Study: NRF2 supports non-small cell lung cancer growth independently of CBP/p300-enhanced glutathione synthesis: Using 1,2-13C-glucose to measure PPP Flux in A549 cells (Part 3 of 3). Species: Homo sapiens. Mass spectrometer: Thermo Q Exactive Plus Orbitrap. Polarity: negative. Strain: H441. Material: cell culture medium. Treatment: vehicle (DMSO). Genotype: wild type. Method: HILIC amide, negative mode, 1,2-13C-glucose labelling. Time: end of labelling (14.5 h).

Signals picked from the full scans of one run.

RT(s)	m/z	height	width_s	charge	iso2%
228	120.056	1.4e5	1	-	-
228	157.050	1.3e5	2	-	-
228	118.040	1.3e5	1	-	-
228	125.035	1.1e5	2	-	-
228	150.066	1.0e5	1	-	-
228	113.034	9.9e4	2	-	-
228	108.019	8.7e4	1	-	-
228	147.067	8.6e4	1	-	-
228	121.051	8.2e4	2	-	-
228	133.051	7.8e4	2	-	-
229	105.045	8.7e4	4	-	-
229	116.933	1.5e5	3	-	-
229	141.010	1.1e5	5	-	-
229	305.023	2.5e5	17	-	-
229	141.070	1.2e5	6	-	-
229	125.899	1.2e5	3	-	-
229	463.012	1.1e5	13	-	-
230	82.029	2.4e5	65	-	-
230	127.000	9.6e5	3	-	-
230	60.001	1.3e5	2	-	-
230	201.996	1.0e5	3	-	-
231	145.049	5.2e5	9	-	-
231	99.007	4.1e5	3	-	-
231	61.019	1.4e5	4	-	-
231	60.031	1.2e5	5	-	-
231	249.100	8.1e4	6	-	-
231	88.039	5.3e5	1	-	-
231	374.088	2.7e5	3	-	-
231	380.105	2.1e5	2	-	-
231	107.035	1.7e5	1	-	-
231	130.040	9.6e4	2	-	-
231	462.108	7.8e4	2	-	-
232	119.016	1.0e6	1	-	-
232	298.102	8.0e5	3	1	-
232	279.095	4.8e5	2	-	-
232	198.088	3.0e5	2	-	-
232	154.098	2.7e5	2	-	-
232	390.064	2.1e5	2	-	-
232	172.108	1.9e5	3	-	-
232	456.091	1.2e5	2	-	-
232	316.024	2.9e5	3	1	-
232	217.096	2.5e5	3	-	-
232	455.187	2.0e5	2	-	-
232	433.205	1.8e5	1	-	-
232	238.081	1.4e5	2	-	-
232	432.111	1.1e5	1	-	-
232	141.010	1.6e5	6	-	-
233	301.077	7.9e5	3	1	-
233	61.019	1.4e5	2	-	-
233	241.050	1.2e5	4	-	-
233	131.034	6.4e5	2	-	-
233	135.970	4.5e5	28	-	-
233	398.124	2.4e5	23	-	-
233	189.050	2.0e5	4	-	-
233	140.962	1.9e5	2	-	-
233	248.847	1.9e5	3	-	-
233	247.990	1.9e5	15	-	-
233	299.056	1.6e5	7	-	-
233	217.038	1.4e5	4	-	-
233	250.981	1.3e5	13	-	-
233	327.086	1.2e5	6	-	-
233	208.028	1.1e5	3	-	-
233	354.086	9.0e4	4	-	-
233	187.060	8.7e4	14	-	-
233	364.727	8.4e4	3	-	-
233	321.064	7.6e4	3	-	-
233	278.000	6.2e5	15	-	-
233	330.032	4.8e5	5	-	-
233	118.926	2.9e5	2	-	-
233	420.073	2.4e5	6	-	-
233	348.042	2.2e5	4	-	-
233	134.894	2.2e5	16	-	-
233	248.984	2.0e5	8	-	-
233	298.060	9.4e4	2	-	-
233	369.097	9.2e4	11	-	-
233	380.158	9.0e4	2	-	-
233	100.932	8.8e4	4	-	-
233	185.045	8.3e4	15	-	-
233	66.008	8.3e4	14	-	-
234	310.036	1.0e6	16	-	-
234	117.927	9.7e5	2	-	-
234	169.877	3.7e5	28	-	-
234	435.084	2.8e5	3	1	-
234	248.986	2.4e5	9	-	-
234	425.123	2.0e5	9	1	-
234	184.009	1.4e5	17	-	-
234	87.044	1.3e5	9	-	-
234	401.078	1.2e5	4	-	-
234	328.071	1.0e5	3	-	-
234	169.992	1.0e5	23	-	-
234	266.046	9.8e4	13	-	-
234	175.061	9.1e4	5	-	-
234	246.029	7.5e4	4	-	-
234	201.025	1.2e6	28	-	-
234	272.883	7.7e5	15	-	-
234	103.002	6.6e5	11	-	-
234	185.118	2.0e5	76	-	-
234	130.991	1.6e5	15	-	-
234	302.055	1.5e5	3	-	-
234	156.943	1.1e5	15	-	-
